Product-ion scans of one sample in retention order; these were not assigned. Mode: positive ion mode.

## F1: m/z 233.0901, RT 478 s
strong, over 30%: 210.0742 219.0798 222.0868 | medium, 5 to 30%: 114.1228 149.0382 153.0810 165.0712 167.0266 179.0299 195.0601 202.0673 205.0293 207.0856 210.0518 211.0730 221.7949 224.0781 227.0703 228.0418 228.0765 231.0871 233.0890

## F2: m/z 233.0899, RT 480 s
strong, over 30%: 210.0758 219.0763 | medium, 5 to 30%: 83.0505 97.9666 113.9238 114.9711 119.0168 154.0278 165.0733 167.0757 195.0161 195.0527 200.0464 209.0415 220.0606 220.0911 220.1503 220.1854 221.0638 222.0831 226.0926 231.0844

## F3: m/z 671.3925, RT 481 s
strong, over 30%: 345.2414 349.1425 | medium, 5 to 30%: 243.1724 346.2438 350.1448 | weak, up to 5%: 81.0303 125.0579 163.1494 203.1793 244.1777 327.1626 347.2456 485.1871

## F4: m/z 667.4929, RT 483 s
strong, over 30%: 243.1738 345.2409 | medium, 5 to 30%: 81.0322 146.9953 147.1145 183.1007 193.1319 346.2429 349.1413 542.5174 | weak, up to 5%: 134.1038 183.0661 188.0271 261.1825 285.2056 319.9223 347.9488 363.2465 398.8272 442.2820 580.7672 609.6074

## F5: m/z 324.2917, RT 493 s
strong, over 30%: 285.1160 324.2895 | medium, 5 to 30%: 95.0835 105.0715 161.1356 196.1072 202.0534 229.0528 231.9366 254.0936 255.0711 257.1198 270.1184 271.0966 272.9199 281.0732 282.0891 289.9277 297.1165 298.8898 300.9110 303.0999

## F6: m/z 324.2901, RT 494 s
strong, over 30%: 98.9852 213.0533 243.0812 253.0842 260.1005 281.0800 290.9016 297.1125 324.2854 | medium, 5 to 30%: 80.9746 113.1299 168.0533 170.9587 172.9700 185.1409 217.0430 221.0779 229.0581 241.0505 241.1261 251.1123 280.9113

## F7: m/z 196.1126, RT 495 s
strong, over 30%: 95.0835 149.0145 161.0369 167.0207 170.0405 174.9729 182.0487 193.0604 196.1112 | medium, 5 to 30%: 80.9022 85.0645 93.0475 95.1211 138.9494 146.0338 148.0508 160.9882 170.0943 179.0495 184.0417 191.0589 192.9848

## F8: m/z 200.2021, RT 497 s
strong, over 30%: 200.1989 | medium, 5 to 30%: 97.1046 111.1127 117.9580 120.9818 150.9678 158.9614 166.0730 176.0145 176.0429 176.9709 182.1896 186.0072 188.0258 197.0591 | weak, up to 5%: 136.9698 142.0787 158.9816 160.0939 169.9373 173.1092 174.9487

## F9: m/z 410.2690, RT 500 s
strong, over 30%: 164.0721 180.0702 410.2685 | medium, 5 to 30%: 121.0224 213.9789 222.1063 325.0981 326.4031 343.2178 344.1978 345.2079 349.1017 349.1444 357.8591 365.1386 368.9034 370.0133 370.8965 372.2006 388.8921 388.9261 406.8195

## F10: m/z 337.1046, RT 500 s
strong, over 30%: 337.1067 | medium, 5 to 30%: 186.1095 220.9417 221.1241 229.0530 238.9098 248.0894 249.1523 262.8912 264.1872 282.1777 291.1139 299.0871 305.0764 306.1031 306.9085 308.1728 308.9096 319.1830 324.1054 324.3871 330.9145

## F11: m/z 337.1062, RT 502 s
strong, over 30%: 337.1048 | medium, 5 to 30%: 141.0692 182.9741 210.0608 229.7762 241.0819 251.9879 254.8775 261.0462 261.1933 270.9277 273.9166 296.3337 303.0063 303.0518 306.9104 307.1144 308.9066 317.1721 319.9003 320.9405 330.9173

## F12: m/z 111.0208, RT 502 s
strong, over 30%: 88.0016 88.0242 96.0105 97.0083 | medium, 5 to 30%: 99.0135 99.9501 109.0177

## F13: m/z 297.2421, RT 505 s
strong, over 30%: 125.0293 201.0436 241.9315 248.9400 250.9399 252.9118 259.0992 260.9136 266.0732 273.0544 273.0926 275.0717 278.9012 294.0753 | medium, 5 to 30%: 158.9354 214.9196 232.9265 248.0110 254.0684 259.2056 277.0658 285.0688

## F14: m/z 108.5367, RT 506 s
strong, over 30%: 96.0071 98.0149 99.0158 | medium, 5 to 30%: 77.9982 97.0273

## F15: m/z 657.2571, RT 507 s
strong, over 30%: 597.2371 598.2375 657.2553 | medium, 5 to 30%: 441.1918 467.1696 468.1729 469.1908 481.1480 496.1730 569.2385 570.2444 571.2430 599.2343 629.2672 | weak, up to 5%: 453.1639 470.1819 499.1898 597.1373 600.2405 602.2875 628.2501 630.2560

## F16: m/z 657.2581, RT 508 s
strong, over 30%: 597.2343 598.2371 657.2607 | medium, 5 to 30%: 441.1938 442.1953 467.1737 469.1805 482.1536 497.1773 528.2323 569.2397 570.2339 598.1752 599.2339 629.2655 | weak, up to 5%: 412.1572 468.1755 496.1688 497.2218 556.2328 600.2255 601.2343

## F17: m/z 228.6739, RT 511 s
strong, over 30%: 154.1174 175.0391 185.0466 207.1411 213.0554 214.0629 | medium, 5 to 30%: 84.0430 131.0479 136.0583 147.0453 155.0635 163.0998 173.9533 181.9512 187.0435 187.0730 191.1064 200.9454 204.9265 213.1526 214.1559 216.0609

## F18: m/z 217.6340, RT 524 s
strong, over 30%: 149.0090 167.0266 197.1244 206.1256 | medium, 5 to 30%: 81.0732 95.0825 98.9756 110.1086 121.1008 129.9952 133.0588 133.0989 134.0971 136.1203 142.0471 165.1626 170.0432 180.9469 184.0553 193.0568 195.0152 215.1340

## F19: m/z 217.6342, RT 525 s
strong, over 30%: 131.0029 149.0118 167.0230 193.0574 197.1200 206.1265 | medium, 5 to 30%: 81.0697 94.0702 98.9832 152.9699 160.0852 161.1386 165.1672 169.0253 170.0403 170.8992 176.0931 176.9707 181.1628 185.0448 196.0600

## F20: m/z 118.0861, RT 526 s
strong, over 30%: 118.0859 | medium, 5 to 30%: 75.0267

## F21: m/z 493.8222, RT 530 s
strong, over 30%: 493.8225 | medium, 5 to 30%: 250.1618 | weak, up to 5%: 180.2224 206.1136 232.9341 234.1318 262.9219 289.1789 310.1989 310.6986 316.1637 317.1987 337.2257 396.0846 413.2367 437.5356 445.2472 446.7554 459.9193 467.8936 484.8153 485.8687

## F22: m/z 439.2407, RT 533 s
strong, over 30%: 183.0414 319.1916 337.2054 394.2293 439.2369 | medium, 5 to 30%: 101.0653 121.0175 201.0555 254.9183 313.2739 337.2871 338.2137 340.2307 349.3490 354.9997 370.9420 393.2207 402.2332 408.7889 409.3554 411.0620 421.2683

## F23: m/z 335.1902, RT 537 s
strong, over 30%: 151.9032 165.0580 168.0063 171.1119 174.9915 177.1066 200.0518 216.9324 223.0978 225.0432 243.0529 255.0628 255.9248 279.0879 280.0907 287.9916 305.1514 308.9140 319.1898 326.9206 333.1569 335.1884

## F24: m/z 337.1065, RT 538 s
strong, over 30%: 123.1091 174.9937 189.0041 195.0517 213.0282 227.0561 229.0386 271.9305 272.8885 276.9113 279.0530 295.1016 296.1525 297.8960 303.1804 308.9084 312.9073 314.1516 329.9600 329.9977 332.0698 335.1700

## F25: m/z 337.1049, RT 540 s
strong, over 30%: 337.1047 | medium, 5 to 30%: 167.1390 170.0177 184.0527 200.0547 243.9407 252.9154 261.9138 277.1951 290.9066 291.8985 295.9273 296.1542 296.8658 305.9323 306.1044 308.1303 308.9062 311.9121 315.0991 326.9482 335.2198

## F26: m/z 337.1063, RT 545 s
strong, over 30%: 337.1055 | medium, 5 to 30%: 159.1152 178.1665 181.0639 199.1291 206.9290 215.1096 224.9768 226.2090 249.1395 264.1185 273.9704 293.0533 294.1318 294.8889 294.9208 295.9198 308.9059 310.8875 311.8683 319.0606 335.1967

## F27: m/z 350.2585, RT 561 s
strong, over 30%: 350.2578 | medium, 5 to 30%: 85.1066 117.9969 157.0133 167.0178 188.0762 220.9373 222.1567 239.2376 240.1502 262.9246 291.2388 294.9164 299.9124 308.1595 309.0284 314.2776 321.0632 322.1486 327.8879 331.2726 333.2928

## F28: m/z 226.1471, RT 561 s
strong, over 30%: 149.0101 212.1361 | medium, 5 to 30%: 81.0688 90.9745 95.0815 109.0986 112.9889 119.9901 131.0021 142.9129 143.9602 159.9444 163.9679 167.0223 175.0431 184.8963 184.9870 194.1252 203.1322 211.9903 212.0937 213.0565

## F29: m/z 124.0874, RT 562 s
strong, over 30%: 124.0872 | medium, 5 to 30%: 84.9582

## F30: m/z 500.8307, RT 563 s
strong, over 30%: 500.8305 | weak, up to 5%: 166.1586 227.1236 274.1643 302.6902 317.2011 318.1684 322.6964 331.2211 345.7371 367.7417 373.7524 374.2478 374.7409 387.2521 401.7637 430.2939 444.2907 444.8002 486.8341 487.3420 492.8618

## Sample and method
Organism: Citrus sinensis
Mass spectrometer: maXis 4G
Study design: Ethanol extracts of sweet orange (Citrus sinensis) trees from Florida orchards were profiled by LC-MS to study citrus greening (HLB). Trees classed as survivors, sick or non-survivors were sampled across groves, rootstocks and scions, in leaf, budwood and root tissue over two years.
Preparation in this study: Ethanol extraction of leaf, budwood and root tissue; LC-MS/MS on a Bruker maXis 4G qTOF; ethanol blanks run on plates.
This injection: extract: ethanol; disease rating: 1; setting: orchard grove; material: Budwood; genotype: rootstock Swingle; strain: Hamlin scion
Title: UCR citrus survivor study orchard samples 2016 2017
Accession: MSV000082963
